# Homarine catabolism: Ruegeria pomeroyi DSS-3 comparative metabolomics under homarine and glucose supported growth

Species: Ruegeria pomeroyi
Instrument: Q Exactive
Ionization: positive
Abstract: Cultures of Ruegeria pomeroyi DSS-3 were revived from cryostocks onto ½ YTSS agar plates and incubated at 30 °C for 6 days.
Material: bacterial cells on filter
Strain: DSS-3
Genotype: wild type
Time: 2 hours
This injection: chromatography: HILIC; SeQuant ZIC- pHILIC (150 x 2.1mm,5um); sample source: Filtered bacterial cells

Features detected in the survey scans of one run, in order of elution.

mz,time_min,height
136.087,8.53,4.3e4
294.032,8.53,2.8e4
349.994,8.53,2.3e4
217.068,8.53,2.1e4
172.133,8.53,2.0e4
139.087,8.53,1.9e4
123.100,8.54,1.4e5
244.264,8.54,1.7e4
315.158,8.54,1.6e4
266.075,8.56,5.7e4
96.922,8.56,3.5e4
286.249,8.56,1.8e4
154.134,8.56,1.6e4
135.044,8.59,5.2e4
351.991,8.59,2.0e4
176.071,8.61,2.8e4
106.053,8.61,2.8e4
142.123,8.61,2.3e4
218.212,8.61,1.6e4
112.087,8.62,1.7e5
140.082,8.62,9.8e4
138.091,8.62,7.8e4
137.082,8.62,7.3e4
87.092,8.62,6.3e4
117.066,8.62,4.2e4
156.077,8.62,2.8e4
150.103,8.62,2.5e4
175.148,8.62,2.0e4
188.092,8.62,1.9e4
206.081,8.62,1.9e4
293.134,8.62,1.7e4
121.076,8.62,1.7e4
289.176,8.62,1.6e4
117.114,8.64,4.6e4
336.140,8.64,4.3e4
153.090,8.65,5.0e4
398.140,8.65,1.9e4
218.063,8.67,1.1e5
305.108,8.67,4.6e4
299.100,8.67,1.9e4
165.147,8.67,1.9e4
203.103,8.68,1.0e5
208.133,8.68,7.1e4
250.988,8.68,6.6e4
272.133,8.68,4.1e4
176.039,8.68,3.9e4
199.018,8.68,2.6e4
164.137,8.68,2.4e4
213.094,8.68,2.3e4
210.058,8.68,2.2e4
247.165,8.68,1.7e4
224.100,8.68,1.7e4
317.111,8.70,4.8e4
178.033,8.70,2.1e4
143.154,8.70,1.9e4
200.112,8.72,1.6e5
224.128,8.72,1.2e5
125.130,8.72,1.1e5
328.085,8.72,2.7e4
228.143,8.72,2.7e4
170.100,8.72,2.4e4
244.191,8.72,2.2e4
113.035,8.72,1.8e4
140.011,8.72,1.8e4
174.039,8.73,6.5e4
82.946,8.73,4.6e4
106.053,8.73,3.1e4
327.090,8.73,3.0e4
154.086,8.73,2.7e4
185.076,8.73,1.8e4
283.126,8.75,1.5e5
60.058,8.75,1.4e5
392.288,8.75,2.6e4
215.088,8.75,2.2e4
109.102,8.75,2.2e4
190.013,8.75,2.0e4
388.124,8.75,2.0e4
65.027,8.75,1.8e4
162.050,8.75,1.8e4
309.101,8.76,1.3e5
339.345,8.76,1.2e5
113.033,8.76,1.1e5
244.118,8.76,8.4e4
196.081,8.76,6.6e4
216.107,8.76,4.9e4
280.183,8.76,3.8e4
150.027,8.76,3.7e4
213.108,8.76,3.7e4
211.169,8.76,3.1e4
155.557,8.76,2.9e4
347.057,8.76,2.6e4
153.054,8.76,2.4e4
311.233,8.76,2.3e4
67.030,8.76,1.8e4
316.071,8.76,1.6e4
157.097,8.78,1.9e5
156.038,8.78,1.1e5
141.001,8.78,7.4e4
256.264,8.78,4.4e4
313.176,8.78,3.4e4
193.134,8.78,2.8e4
128.143,8.78,2.6e4
183.102,8.78,2.4e4
146.081,8.78,2.1e4
144.138,8.78,1.8e4
156.138,8.78,1.8e4
875.072,8.78,1.7e4
339.093,8.78,1.6e4
100.076,8.79,1.3e5
226.107,8.79,3.7e4
442.181,8.79,3.6e4
160.097,8.79,3.6e4
754.287,8.79,3.0e4
130.050,8.79,2.5e4
355.368,8.79,2.4e4
137.044,8.79,2.1e4
185.129,8.79,2.0e4
98.091,8.79,1.9e4
128.071,8.81,7.1e4
120.081,8.81,5.3e4
79.125,8.81,4.0e4
60.067,8.81,2.7e4
73.085,8.81,2.2e4
400.244,8.81,1.9e4
99.045,8.81,1.6e4
167.163,8.83,2.4e4
262.141,8.83,2.4e4
111.081,8.83,1.9e4
237.196,8.83,1.5e4
148.097,8.84,5.8e4
284.130,8.84,2.2e4
193.159,8.84,2.2e4
173.129,8.84,1.8e4
199.169,8.84,1.8e4
98.985,8.86,4.4e4
198.113,8.86,3.7e4
142.080,8.86,3.6e4
475.297,8.86,2.1e4
137.107,8.86,1.6e4
106.053,8.87,2.9e4
102.034,8.89,2.9e4
198.124,8.89,1.8e4
188.128,8.89,1.7e4
84.081,8.89,1.6e4
493.327,8.90,1.8e4
384.358,8.90,1.7e4
171.138,8.90,1.6e4
213.094,8.92,3.9e4
114.055,8.92,1.8e4
120.066,8.94,1.8e4
106.053,8.95,2.7e4
140.082,8.97,2.0e5
102.067,8.97,1.9e5
89.072,8.97,1.9e5
181.012,8.97,1.7e5
110.072,8.97,1.7e5
166.072,8.97,1.6e5
124.087,8.97,1.5e5
117.066,8.97,1.5e5
124.100,8.97,1.2e5
103.087,8.97,1.2e5
126.066,8.97,1.1e5
127.087,8.97,1.1e5
84.056,8.97,1.0e5
122.072,8.97,1.0e5
145.097,8.97,9.4e4
151.097,8.97,9.3e4
69.045,8.97,9.2e4
111.092,8.97,9.1e4
126.103,8.97,8.0e4
114.066,8.97,7.5e4
100.051,8.97,6.7e4
142.080,8.97,5.9e4
129.102,8.97,5.1e4
117.103,8.97,5.0e4
153.077,8.97,4.9e4
108.056,8.97,3.7e4
127.062,8.97,2.9e4
159.076,8.97,2.3e4
105.068,8.97,2.1e4
209.988,8.97,1.7e4
128.107,8.98,1.5e4
130.086,9.00,5.4e4
666.054,9.00,1.8e4
397.139,9.00,1.8e4
123.085,9.01,5.5e4
101.108,9.01,1.7e4
124.087,9.05,2.0e5
140.082,9.05,1.4e5
136.087,9.05,1.4e5
151.098,9.05,1.2e5
111.092,9.05,1.1e5
125.071,9.05,8.5e4
126.066,9.05,8.0e4
109.076,9.05,7.0e4
126.103,9.05,6.9e4
117.066,9.05,6.8e4
206.103,9.05,5.4e4
195.088,9.05,4.9e4
103.087,9.05,4.8e4
